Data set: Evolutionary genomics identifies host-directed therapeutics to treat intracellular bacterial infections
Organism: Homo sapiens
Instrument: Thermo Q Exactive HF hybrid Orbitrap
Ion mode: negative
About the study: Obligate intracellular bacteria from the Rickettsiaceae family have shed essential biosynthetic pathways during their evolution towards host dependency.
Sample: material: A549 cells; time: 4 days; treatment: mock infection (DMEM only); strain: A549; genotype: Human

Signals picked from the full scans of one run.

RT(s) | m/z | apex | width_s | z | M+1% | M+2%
142 | 316.0584 | 2.3e5 | 10 | - | - | -
142 | 157.0505 | 1.6e5 | 15 | - | - | -
143 | 113.0073 | 1.6e5 | 8 | - | - | -
143 | 119.9469 | 2.2e5 | 9 | - | - | -
145 | 129.0557 | 8.0e5 | 9 | - | - | -
146 | 146.9385 | 5.7e5 | 72 | - | - | -
146 | 267.0576 | 1.0e6 | 11 | - | - | -
146 | 103.0401 | 6.3e5 | 18 | 1 | 6 | -
146 | 68.9957 | 6.2e5 | 10 | - | - | -
146 | 197.0931 | 5.6e5 | 19 | - | - | -
146 | 158.0822 | 5.0e5 | 19 | 1 | 8 | -
146 | 269.0546 | 3.6e5 | 9 | - | - | -
146 | 242.0469 | 3.3e5 | 13 | 1 | 10 | -
146 | 289.0395 | 2.5e5 | 9 | - | - | -
146 | 406.1476 | 1.7e5 | 9 | 1 | 20 | -
146 | 345.0737 | 1.7e5 | 10 | - | - | -
146 | 232.0179 | 1.4e5 | 8 | - | - | -
146 | 180.8996 | 1.3e5 | 23 | - | - | -
146 | 463.1694 | 1.3e5 | 8 | - | - | -
146 | 299.0683 | 1.3e5 | 12 | - | - | -
146 | 169.0176 | 1.1e5 | 10 | - | - | -
146 | 220.0650 | 1.1e5 | 8 | - | - | -
146 | 185.0930 | 1.1e5 | 19 | - | - | -
146 | 331.0056 | 1.0e5 | 17 | - | - | -
147 | 92.9280 | 1.1e5 | 11 | - | - | -
148 | 174.1009 | 1.1e5 | 7 | - | - | -
149 | 187.0611 | 3.4e5 | 4 | 1 | 16 | -
149 | 172.0074 | 3.0e5 | 11 | - | - | -
149 | 140.9860 | 2.0e5 | 54 | - | - | -
149 | 112.9812 | 1.1e5 | 7 | - | - | -
149 | 174.1017 | 1.0e5 | 12 | - | - | -
153 | 133.9916 | 9.4e5 | 2 | - | - | -
153 | 268.0605 | 1.5e5 | 15 | - | - | -
153 | 134.0142 | 1.5e5 | 4 | - | - | -
153 | 183.0724 | 1.3e5 | 8 | - | - | -
153 | 183.0744 | 1.4e5 | 3 | - | - | -
154 | 183.1253 | 2.2e5 | 2 | - | - | -
154 | 132.0155 | 1.3e5 | 2 | - | - | -
155 | 132.0155 | 1.9e5 | 2 | - | - | -
155 | 183.0913 | 1.2e5 | 7 | - | - | -
156 | 94.9950 | 5.8e5 | 18 | - | - | -
156 | 202.1084 | 3.0e5 | 18 | - | - | -
156 | 183.0339 | 2.3e5 | 3 | - | - | -
156 | 117.0192 | 2.2e5 | 51 | - | - | -
156 | 126.9358 | 1.7e5 | 11 | - | - | -
156 | 128.9329 | 1.2e5 | 10 | - | - | -
157 | 133.0120 | 5.0e5 | 5 | - | - | -
158 | 132.0156 | 2.9e5 | 3 | - | - | -
158 | 113.0243 | 1.1e5 | 12 | - | - | -
158 | 197.0567 | 2.3e5 | 9 | - | - | -
158 | 134.0471 | 1.4e5 | 27 | - | - | -
158 | 342.0877 | 3.1e5 | 9 | 1 | 16 | -
159 | 112.9638 | 1.6e5 | 8 | - | - | -
160 | 176.0228 | 1.6e5 | 9 | - | - | -
160 | 183.0915 | 1.2e5 | 2 | - | - | -
160 | 132.0156 | 3.3e5 | 2 | - | - | -
160 | 124.9818 | 1.1e5 | 9 | - | - | -
160 | 104.0208 | 1.2e6 | 8 | - | - | -
160 | 218.0663 | 3.0e5 | 28 | - | - | -
160 | 183.1254 | 2.8e5 | 5 | - | - | -
160 | 177.0190 | 2.4e5 | 8 | - | - | -
160 | 139.9974 | 1.8e5 | 37 | - | - | -
160 | 113.0066 | 1.5e5 | 3 | - | - | -
161 | 246.0613 | 1.4e5 | 22 | - | - | -
161 | 142.9906 | 1.3e5 | 6 | - | - | -
161 | 150.0262 | 3.6e5 | 9 | - | - | -
161 | 140.9938 | 3.6e5 | 37 | - | - | -
163 | 173.0626 | 1.2e5 | 7 | - | - | -
163 | 183.1284 | 3.8e5 | 2 | - | - | -
163 | 87.0451 | 2.8e5 | 6 | - | - | -
163 | 91.0200 | 2.1e5 | 12 | - | - | -
164 | 147.0662 | 1.2e6 | 7 | 1 | 6 | -
164 | 334.9011 | 5.3e5 | 12 | - | - | -
164 | 336.8981 | 4.9e5 | 11 | - | - | -
164 | 183.0903 | 2.1e5 | 6 | - | - | -
164 | 338.8949 | 1.8e5 | 7 | - | - | -
164 | 323.0136 | 1.5e5 | 41 | - | - | -
164 | 305.0231 | 1.0e5 | 17 | - | - | -
164 | 337.0296 | 1.0e5 | 4 | - | - | -
165 | 183.0348 | 2.7e5 | 4 | - | - | -
166 | 319.9897 | 2.1e5 | 33 | - | - | -
166 | 227.0131 | 1.2e5 | 10 | - | - | -
166 | 239.0208 | 1.2e5 | 10 | - | - | -
166 | 217.0700 | 1.1e5 | 9 | - | - | -
166 | 293.0645 | 1.1e5 | 11 | - | - | -
166 | 184.0793 | 1.1e5 | 8 | - | - | -
166 | 205.0503 | 1.1e6 | 9 | - | - | -
166 | 191.0732 | 1.0e6 | 7 | 1 | 6 | -
166 | 229.0288 | 8.2e5 | 11 | - | - | -
166 | 231.9316 | 7.6e5 | 48 | - | - | -
166 | 164.8360 | 5.3e5 | 59 | - | - | -
166 | 145.0313 | 3.2e5 | 9 | - | - | -
166 | 190.0767 | 2.7e5 | 6 | - | - | -
166 | 203.0576 | 2.3e5 | 9 | - | - | -
166 | 160.0470 | 2.2e5 | 10 | - | - | -
166 | 160.9354 | 2.1e5 | 58 | - | - | -
166 | 233.0453 | 2.1e5 | 12 | - | - | -
166 | 301.9291 | 1.7e5 | 13 | - | - | -
166 | 220.0640 | 1.6e5 | 18 | - | - | -
166 | 210.0361 | 1.5e5 | 11 | - | - | -
166 | 128.9968 | 1.2e5 | 71 | - | - | -
166 | 187.9418 | 1.1e5 | 10 | - | - | -
166 | 188.0420 | 1.0e5 | 8 | - | - | -
166 | 144.9917 | 6.8e5 | 113 | - | - | -
166 | 161.0432 | 3.9e5 | 10 | - | - | -
166 | 299.9322 | 2.9e5 | 11 | - | - | -
166 | 182.0459 | 2.6e5 | 13 | - | - | -
166 | 127.0012 | 2.4e5 | 28 | - | - | -
166 | 183.0722 | 2.2e5 | 4 | - | - | -
166 | 92.9957 | 2.1e5 | 39 | - | - | -
166 | 189.0382 | 2.0e5 | 8 | - | - | -
166 | 248.0610 | 1.9e5 | 10 | - | - | -
166 | 249.0573 | 1.5e5 | 10 | - | - | -
166 | 439.0221 | 1.4e5 | 5 | - | - | -
166 | 158.8466 | 1.4e5 | 29 | - | - | -
167 | 68.9957 | 7.2e5 | 21 | - | - | -
167 | 132.0156 | 3.4e5 | 4 | - | - | -
168 | 314.0544 | 1.0e5 | 9 | - | - | -
168 | 177.0767 | 5.4e5 | 5 | - | - | -
168 | 204.0539 | 8.3e5 | 9 | - | - | -
168 | 280.0838 | 5.9e5 | 15 | - | - | -
168 | 87.0088 | 4.0e5 | 21 | - | - | -
168 | 358.1492 | 3.9e5 | 12 | 1 | 19 | -
168 | 279.0875 | 3.2e5 | 12 | - | - | -
168 | 178.0181 | 1.9e5 | 30 | - | - | -
168 | 174.1024 | 1.6e5 | 15 | - | - | -
168 | 292.0680 | 1.4e5 | 9 | - | - | -
168 | 207.0458 | 1.1e5 | 9 | - | - | -
168 | 199.0596 | 1.1e5 | 21 | - | - | -
168 | 117.0000 | 1.0e5 | 16 | - | - | -
168 | 261.0768 | 1.0e5 | 9 | - | - | -
168 | 349.1262 | 9.9e4 | 10 | - | - | -
169 | 223.0203 | 1.2e5 | 47 | - | - | -
169 | 183.1257 | 4.6e5 | 2 | - | - | -
169 | 246.0779 | 1.1e5 | 19 | - | - | -
170 | 90.9884 | 2.1e5 | 10 | - | - | -
170 | 232.0489 | 1.5e5 | 11 | - | - | -
170 | 380.1310 | 1.1e5 | 26 | - | - | -
171 | 133.0120 | 8.5e5 | 22 | - | - | -
171 | 159.0083 | 4.8e5 | 29 | - | - | -
171 | 200.0557 | 3.5e5 | 22 | - | - | -
171 | 179.0143 | 2.1e5 | 30 | - | - | -
171 | 183.0669 | 1.8e5 | 9 | - | - | -
171 | 130.0171 | 1.4e5 | 19 | - | - | -
171 | 305.0477 | 1.3e5 | 17 | - | - | -
171 | 136.8629 | 1.0e5 | 15 | - | - | -
171 | 183.1285 | 7.0e5 | 7 | - | - | -
171 | 91.0198 | 2.3e5 | 5 | - | - | -
171 | 113.0073 | 1.9e5 | 10 | - | - | -
171 | 91.0054 | 1.7e5 | 7 | - | - | -
171 | 183.0911 | 2.8e5 | 8 | - | - | -
173 | 132.0156 | 4.5e5 | 4 | - | - | -
173 | 218.0310 | 4.9e5 | 16 | - | - | -
173 | 183.0725 | 3.9e5 | 11 | - | - | -
173 | 158.0120 | 3.7e5 | 26 | - | - | -
173 | 219.0274 | 3.5e5 | 21 | - | - | -
173 | 219.0100 | 2.4e5 | 38 | - | - | -
173 | 131.0135 | 1.7e5 | 24 | - | - | -
173 | 203.0154 | 1.1e5 | 19 | - | - | -
173 | 140.0958 | 1.0e5 | 17 | - | - | -
173 | 219.0590 | 1.1e6 | 19 | - | - | -
173 | 151.0226 | 9.9e5 | 20 | - | - | -
173 | 150.0262 | 5.3e5 | 24 | - | - | -
173 | 185.0865 | 2.8e5 | 14 | 1 | 18 | -
173 | 262.0381 | 2.5e5 | 16 | - | - | -
173 | 90.9873 | 2.1e5 | 6 | - | - | -
173 | 308.9551 | 1.8e5 | 21 | - | - | -
173 | 263.0344 | 1.7e5 | 13 | - | - | -
173 | 310.9521 | 1.1e5 | 17 | - | - | -
174 | 89.0052 | 8.1e5 | 48 | - | - | -
174 | 134.0142 | 3.7e5 | 33 | - | - | -
174 | 103.0245 | 1.8e5 | 28 | - | - | -
174 | 91.0203 | 1.8e5 | 3 | - | - | -
174 | 188.1113 | 1.1e5 | 9 | - | - | -
175 | 183.0745 | 3.6e5 | 9 | - | - | -
175 | 297.0752 | 1.1e5 | 21 | - | - | -
176 | 288.1104 | 4.4e5 | 14 | - | - | -
176 | 221.0560 | 3.7e5 | 20 | - | - | -
176 | 80.9652 | 1.0e5 | 30 | - | - | -
176 | 182.0760 | 1.2e6 | 15 | - | - | -
176 | 151.0226 | 9.9e5 | 4 | - | - | -
176 | 345.9209 | 6.7e5 | 21 | - | - | -
176 | 271.0963 | 6.4e5 | 12 | - | - | -
176 | 236.0784 | 5.9e5 | 10 | - | - | -
176 | 203.0212 | 5.8e5 | 27 | - | - | -
176 | 248.0246 | 4.8e5 | 20 | - | - | -
176 | 132.0156 | 4.3e5 | 2 | - | - | -
176 | 270.0999 | 3.5e5 | 12 | - | - | -
176 | 217.0347 | 2.6e5 | 15 | - | - | -
176 | 347.9179 | 2.1e5 | 25 | - | - | -
176 | 209.0786 | 2.1e5 | 12 | - | - | -
176 | 247.0284 | 1.9e5 | 18 | - | - | -
176 | 187.0612 | 1.5e5 | 6 | - | - | -
176 | 301.9816 | 1.1e5 | 9 | - | - | -
176 | 318.9835 | 1.0e5 | 18 | - | - | -
177 | 289.1068 | 9.0e5 | 13 | 1 | 10 | -
177 | 249.0210 | 4.9e5 | 20 | - | - | -
177 | 389.1541 | 4.4e5 | 10 | 1 | 22 | -
177 | 145.0505 | 4.3e5 | 23 | - | - | -
177 | 241.0410 | 3.1e5 | 17 | - | - | -
177 | 177.0190 | 3.0e5 | 22 | - | - | -
177 | 329.0131 | 2.7e5 | 17 | - | - | -
177 | 88.0088 | 2.0e5 | 37 | - | - | -
177 | 283.0076 | 1.1e5 | 15 | - | - | -
177 | 366.1658 | 1.0e5 | 9 | - | - | -
177 | 251.0697 | 4.9e5 | 22 | 1 | 12 | -
177 | 415.1706 | 3.7e5 | 33 | 1 | 23 | -
177 | 184.0800 | 1.7e5 | 13 | - | - | -
177 | 296.0962 | 1.5e5 | 10 | - | - | -
177 | 218.0136 | 1.4e5 | 15 | - | - | -
177 | 261.0417 | 1.4e5 | 15 | - | - | -
177 | 221.0261 | 1.4e5 | 24 | - | - | -
178 | 297.0924 | 1.5e5 | 12 | - | - | -
178 | 349.0736 | 1.3e5 | 14 | - | - | -
178 | 202.0191 | 1.2e5 | 20 | - | - | -
178 | 226.0929 | 3.9e5 | 11 | - | - | -
178 | 323.0772 | 2.3e5 | 16 | - | - | -
178 | 135.9874 | 1.6e5 | 26 | - | - | -
178 | 183.0975 | 1.2e5 | 7 | - | - | -
179 | 343.9239 | 7.3e5 | 22 | - | - | -
179 | 61.0101 | 1.7e5 | 33 | - | - | -
179 | 112.9644 | 1.4e5 | 4 | - | - | -
179 | 185.0890 | 1.1e5 | 5 | - | - | -
180 | 134.9951 | 1.2e5 | 22 | - | - | -
183 | 183.0394 | 3.3e5 | 9 | - | - | -
183 | 220.0298 | 1.4e5 | 22 | - | - | -
183 | 132.0156 | 3.5e5 | 4 | - | - | -
184 | 133.0120 | 6.7e5 | 5 | - | - | -
184 | 176.0227 | 2.4e5 | 23 | - | - | -
185 | 90.9874 | 2.3e5 | 4 | - | - | -
185 | 183.1300 | 1.0e5 | 6 | - | - | -
187 | 68.9957 | 5.5e5 | 6 | - | - | -
187 | 115.0400 | 5.2e5 | 16 | 1 | 6 | -
187 | 173.9261 | 1.2e5 | 30 | - | - | -
188 | 132.0157 | 3.0e5 | 8 | - | - | -
188 | 205.8396 | 1.3e5 | 15 | - | - | -
188 | 174.9642 | 1.0e5 | 19 | - | - | -
190 | 113.0077 | 1.4e5 | 9 | - | - | -
190 | 102.9568 | 1.0e5 | 17 | - | - | -
190 | 140.9860 | 1.7e5 | 2 | - | - | -
190 | 124.9818 | 1.2e5 | 21 | - | - | -
191 | 152.0022 | 9.6e5 | 13 | - | - | -
191 | 138.9875 | 1.4e5 | 19 | - | - | -
191 | 90.9882 | 2.2e5 | 11 | - | - | -
191 | 180.8996 | 1.6e5 | 20 | - | - | -
191 | 92.9280 | 1.1e5 | 16 | - | - | -
192 | 112.9640 | 1.4e5 | 3 | - | - | -
193 | 207.8367 | 1.1e5 | 17 | - | - | -
193 | 235.9261 | 2.9e5 | 73 | - | - | -
193 | 140.9860 | 2.2e5 | 7 | - | - | -
193 | 102.9487 | 1.1e5 | 72 | - | - | -
193 | 153.8685 | 1.0e5 | 28 | - | - | -
194 | 104.0209 | 7.0e5 | 4 | - | - | -
194 | 143.0349 | 1.3e5 | 24 | - | - | -
194 | 113.0086 | 1.1e5 | 2 | - | - | -
194 | 91.0050 | 1.6e5 | 8 | - | - | -
195 | 91.0199 | 1.9e5 | 3 | - | - | -
195 | 113.0071 | 1.3e5 | 4 | - | - | -
196 | 129.0191 | 1.1e5 | 11 | - | - | -
198 | 112.9637 | 1.4e5 | 2 | - | - | -
199 | 144.9234 | 5.3e5 | 93 | - | - | -
199 | 112.9874 | 1.2e5 | 2 | - | - | -
199 | 165.0225 | 9.9e4 | 16 | - | - | -
201 | 281.0990 | 1.1e6 | 8 | 1 | 10 | -
201 | 244.0998 | 8.7e5 | 7 | 1 | 10 | 8
201 | 188.0928 | 3.8e5 | 11 | - | - | -
201 | 378.9452 | 3.6e5 | 7 | 1 | 12 | 93
201 | 343.9761 | 3.3e5 | 7 | 1 | 16 | -
201 | 286.0908 | 3.1e5 | 8 | 1 | 13 | -
201 | 243.1033 | 2.3e5 | 7 | - | - | -
201 | 146.0821 | 2.2e5 | 6 | - | - | -
201 | 459.1965 | 2.0e5 | 6 | 1 | 27 | -
201 | 342.9685 | 1.5e5 | 7 | - | - | -
201 | 344.9655 | 1.0e5 | 7 | - | - | -
201 | 91.0189 | 2.0e5 | 3 | - | - | -
201 | 303.0810 | 1.7e5 | 9 | - | - | -
201 | 445.1999 | 1.7e5 | 5 | - | - | -
201 | 288.1066 | 1.4e5 | 6 | - | - | -
201 | 307.9995 | 1.2e5 | 8 | - | - | -
201 | 382.9392 | 1.1e5 | 7 | - | - | -
202 | 276.0620 | 3.3e5 | 10 | - | - | -
202 | 318.0284 | 2.1e5 | 8 | - | - | -
202 | 255.0834 | 2.0e5 | 8 | - | - | -
202 | 332.0964 | 7.2e5 | 8 | - | - | -
202 | 345.9731 | 1.9e5 | 9 | - | - | -
202 | 113.0080 | 1.4e5 | 3 | - | - | -
202 | 88.0404 | 1.1e5 | 8 | - | - | -
203 | 393.1340 | 3.6e5 | 8 | 1 | 17 | -
203 | 483.0291 | 1.0e5 | 8 | - | - | -
203 | 256.0772 | 6.3e5 | 8 | - | - | -
203 | 116.0352 | 4.7e5 | 13 | - | - | -
203 | 322.0771 | 1.6e5 | 9 | - | - | -
203 | 338.8584 | 1.5e5 | 13 | - | - | -
203 | 218.0909 | 1.4e5 | 7 | - | - | -
203 | 150.0262 | 1.0e5 | 4 | - | - | -
204 | 278.0591 | 1.3e5 | 9 | - | - | -
204 | 218.1595 | 1.3e5 | 3 | - | - | -
204 | 132.0157 | 1.1e5 | 4 | - | - | -
205 | 450.1555 | 1.6e5 | 10 | - | - | -
205 | 242.0105 | 1.4e5 | 5 | - | - | -
205 | 200.0193 | 1.2e5 | 8 | - | - | -
206 | 151.0227 | 1.5e5 | 3 | - | - | -
207 | 171.9468 | 2.4e5 | 3 | - | - | -
207 | 133.0313 | 6.1e5 | 4 | - | - | -
207 | 203.0346 | 4.6e5 | 4 | 1 | 15 | -
207 | 202.0381 | 3.6e5 | 3 | - | - | -
207 | 177.0381 | 1.7e5 | 4 | - | - | -
207 | 132.0349 | 1.6e5 | 5 | - | - | -
208 | 159.0275 | 1.6e5 | 4 | - | - | -
209 | 316.1207 | 8.2e5 | 5 | 1 | 16 | -
209 | 173.0454 | 2.6e5 | 7 | - | - | -
209 | 193.8155 | 1.4e5 | 17 | - | - | -
209 | 236.0085 | 1.2e5 | 6 | - | - | -
209 | 68.9957 | 6.1e5 | 11 | - | - | -
209 | 315.1245 | 2.5e5 | 5 | - | - | -
209 | 308.1351 | 2.3e5 | 5 | - | - | -
209 | 275.0558 | 1.9e5 | 6 | - | - | -
209 | 237.0051 | 1.7e5 | 5 | - | - | -
209 | 113.0074 | 1.7e5 | 19 | - | - | -
209 | 230.0524 | 1.4e5 | 2 | - | - | -
209 | 274.0596 | 1.3e5 | 5 | - | - | -
209 | 137.0355 | 9.7e5 | 7 | - | - | -
209 | 245.0601 | 2.4e5 | 14 | - | - | -
209 | 185.0122 | 2.0e5 | 2 | - | - | -
209 | 241.9736 | 1.6e5 | 2 | - | - | -
209 | 218.9883 | 1.3e5 | 3 | - | - | -
209 | 193.0870 | 1.2e5 | 2 | - | - | -
210 | 89.0197 | 9.1e5 | 6 | - | - | -
210 | 178.9203 | 3.3e5 | 19 | - | - | -
210 | 259.0010 | 3.3e5 | 62 | - | - | -
210 | 227.0673 | 1.7e5 | 7 | - | - | -
210 | 170.9872 | 1.1e5 | 3 | - | - | -
210 | 198.0601 | 1.1e5 | 5 | - | - | -
211 | 189.0459 | 4.1e5 | 7 | - | - | -
211 | 233.0447 | 4.0e5 | 5 | - | - | -
211 | 217.0119 | 3.1e5 | 13 | - | - | -
211 | 192.9980 | 2.9e5 | 16 | - | - | -
211 | 142.0508 | 1.9e5 | 22 | - | - | -
211 | 112.0403 | 1.4e5 | 3 | - | - | -
211 | 233.9786 | 1.4e5 | 13 | - | - | -
211 | 319.0020 | 1.3e5 | 5 | - | - | -
211 | 186.9959 | 4.6e5 | 4 | - | - | -
211 | 239.0035 | 3.9e5 | 18 | - | - | -
211 | 175.0262 | 3.5e5 | 9 | - | - | -
211 | 187.0606 | 3.0e5 | 7 | - | - | -
211 | 127.0009 | 2.1e5 | 7 | - | - | -
211 | 144.9594 | 2.0e5 | 19 | - | - | -
211 | 283.0298 | 1.9e5 | 7 | - | - | -
211 | 143.0712 | 1.6e5 | 6 | - | - | -
211 | 168.0665 | 1.5e5 | 19 | - | - | -
211 | 160.0298 | 4.7e5 | 12 | - | - | -
211 | 125.0010 | 2.9e5 | 14 | - | - | -
211 | 215.8860 | 1.8e5 | 5 | - | - | -
211 | 303.0699 | 1.1e5 | 9 | - | - | -
211 | 174.0180 | 1.1e5 | 4 | - | - | -
211 | 339.0085 | 1.0e5 | 6 | - | - | -
212 | 87.0088 | 9.6e5 | 14 | - | - | -
212 | 188.9492 | 9.1e5 | 20 | - | - | -
212 | 130.0331 | 4.9e5 | 17 | - | - | -
212 | 135.0299 | 2.8e5 | 11 | - | - | -
212 | 71.0138 | 2.5e5 | 12 | - | - | -
212 | 200.9979 | 1.1e5 | 6 | - | - | -
212 | 268.9520 | 1.1e5 | 5 | - | - | -
213 | 135.0270 | 8.4e5 | 17 | - | - | -
213 | 209.0041 | 2.9e5 | 22 | - | - | -
213 | 244.9680 | 2.6e5 | 8 | - | - | -
213 | 299.8956 | 2.6e5 | 33 | - | - | -
213 | 205.0523 | 2.5e5 | 10 | - | - | -
213 | 176.0187 | 2.4e5 | 14 | - | - | -
213 | 264.0547 | 2.4e5 | 9 | - | - | -
213 | 134.0306 | 2.2e5 | 14 | - | - | -
213 | 349.0534 | 1.9e5 | 6 | - | - | -
213 | 209.9996 | 1.7e5 | 11 | - | - | -
213 | 188.0495 | 1.6e5 | 5 | - | - | -
213 | 351.0086 | 1.2e5 | 10 | - | - | -
213 | 191.0136 | 1.1e5 | 26 | - | - | -
213 | 437.0223 | 1.1e5 | 5 | - | - | -
213 | 323.0063 | 3.2e5 | 5 | - | - | -
213 | 133.0505 | 2.1e5 | 7 | - | - | -
213 | 408.0056 | 1.5e5 | 6 | - | - | -
213 | 363.9796 | 1.5e5 | 17 | - | - | -
213 | 288.9858 | 2.0e5 | 9 | - | - | -
213 | 72.9931 | 1.6e5 | 23 | - | - | -
213 | 186.0916 | 1.4e5 | 8 | - | - | -
213 | 188.9979 | 1.2e5 | 4 | - | - | -
214 | 231.9674 | 4.3e5 | 14 | - | - | -
214 | 286.0367 | 3.5e5 | 17 | - | - | -
214 | 100.0040 | 1.5e5 | 38 | - | - | -
214 | 180.0594 | 1.3e5 | 8 | - | - | -
214 | 220.1012 | 4.4e5 | 15 | - | - | -
214 | 186.9939 | 4.4e5 | 11 | - | - | -
214 | 128.0352 | 3.8e5 | 23 | - | - | -
214 | 89.2613 | 3.2e5 | 6 | - | - | -
214 | 88.7881 | 3.1e5 | 9 | - | - | -
214 | 130.0509 | 1.3e5 | 3 | - | - | -
214 | 102.0196 | 1.0e5 | 17 | - | - | -
215 | 232.9753 | 8.7e5 | 14 | - | - | -
215 | 68.9957 | 7.0e5 | 36 | - | - | -
215 | 89.2617 | 2.4e5 | 8 | - | - | -
215 | 341.0044 | 2.0e5 | 12 | - | - | -
